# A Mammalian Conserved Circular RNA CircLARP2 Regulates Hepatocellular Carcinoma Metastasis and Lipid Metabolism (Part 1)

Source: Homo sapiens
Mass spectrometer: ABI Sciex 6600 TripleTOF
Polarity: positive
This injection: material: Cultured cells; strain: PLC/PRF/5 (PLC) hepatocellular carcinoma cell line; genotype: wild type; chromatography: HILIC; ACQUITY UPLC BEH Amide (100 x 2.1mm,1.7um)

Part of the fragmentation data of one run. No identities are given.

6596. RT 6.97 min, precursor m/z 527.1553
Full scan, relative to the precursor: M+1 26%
|Product m/z|Intensity|
|-----|-----|
|129.0990|100|
|186.1197|50|
|203.0499|50|
|213.1216|100|
|213.1360|50|
|347.0817|100|
|365.0959|50|

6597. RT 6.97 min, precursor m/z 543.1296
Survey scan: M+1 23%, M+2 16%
|Product m/z|Intensity|
|-----|-----|
|349.0768|13|
|543.1275|100|

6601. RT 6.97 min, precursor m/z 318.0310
|Product m/z|Intensity|
|-----|-----|
|60.0545|20|
|70.0598|20|
|112.0783|40|
|130.0892|60|
|172.1041|100|
|189.1301|80|
|193.0833|40|
|196.0882|40|
|198.9638|20|
|198.9717|40|
|238.1027|20|
|241.1001|20|
|242.1113|40|
|251.1145|20|
|255.1522|20|
|259.1294|20|
|268.1484|20|
|273.1488|20|
|301.1507|20|

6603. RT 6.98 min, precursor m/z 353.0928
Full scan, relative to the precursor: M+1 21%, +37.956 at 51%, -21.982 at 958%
|Product m/z|Intensity|
|-----|-----|
|132.0083|100|
|136.9325|50|
|146.0138|50|
|210.9587|50|
|353.0895|100|

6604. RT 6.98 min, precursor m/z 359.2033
|Product m/z|Intensity|
|-----|-----|
|59.9881|33|
|60.0415|33|
|70.0586|33|
|84.0752|33|
|88.0668|33|
|88.0761|33|
|175.1128|100|
|175.1258|33|
|184.0684|33|
|185.1682|33|
|195.0879|67|
|209.0750|33|
|209.0933|33|
|244.1227|33|
|313.1437|33|
|323.2022|33|
|342.0916|67|

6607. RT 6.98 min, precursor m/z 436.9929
|Product m/z|Intensity|
|-----|-----|
|317.0875|100|

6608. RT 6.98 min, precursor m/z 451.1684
|Product m/z|Intensity|
|-----|-----|
|72.0808|100|
|323.0708|100|
|407.1623|100|

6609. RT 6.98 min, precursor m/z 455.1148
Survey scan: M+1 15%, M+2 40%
|Product m/z|Intensity|
|-----|-----|
|216.0591|50|
|267.1231|50|
|357.0906|50|
|455.1181|100|

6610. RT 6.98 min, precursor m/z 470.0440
|Product m/z|Intensity|
|-----|-----|
|253.0086|100|

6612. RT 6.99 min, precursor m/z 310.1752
|Product m/z|Intensity|
|-----|-----|
|70.0657|100|
|81.0366|33|
|84.0379|33|
|84.0482|67|
|97.0311|67|
|98.0665|67|
|101.0642|33|
|109.0258|33|
|110.0819|67|
|116.0734|67|
|126.0501|67|
|126.0596|33|
|127.0539|33|
|127.0919|33|
|130.0604|67|
|134.0684|67|
|136.0690|33|
|139.0603|33|
|142.0474|33|
|148.0585|33|
|148.0739|33|
|156.0705|33|
|160.0579|33|
|208.0462|33|
|213.1216|67|
|226.0726|33|
|256.0824|33|

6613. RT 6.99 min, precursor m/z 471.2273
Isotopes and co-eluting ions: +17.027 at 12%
|Product m/z|Intensity|
|-----|-----|
|155.0435|50|
|212.0705|50|
|351.1567|50|
|365.9960|50|
|384.1579|100|
|414.2048|50|
|426.1758|50|

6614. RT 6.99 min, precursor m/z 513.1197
|Product m/z|Intensity|
|-----|-----|
|231.0394|100|
|360.0496|100|
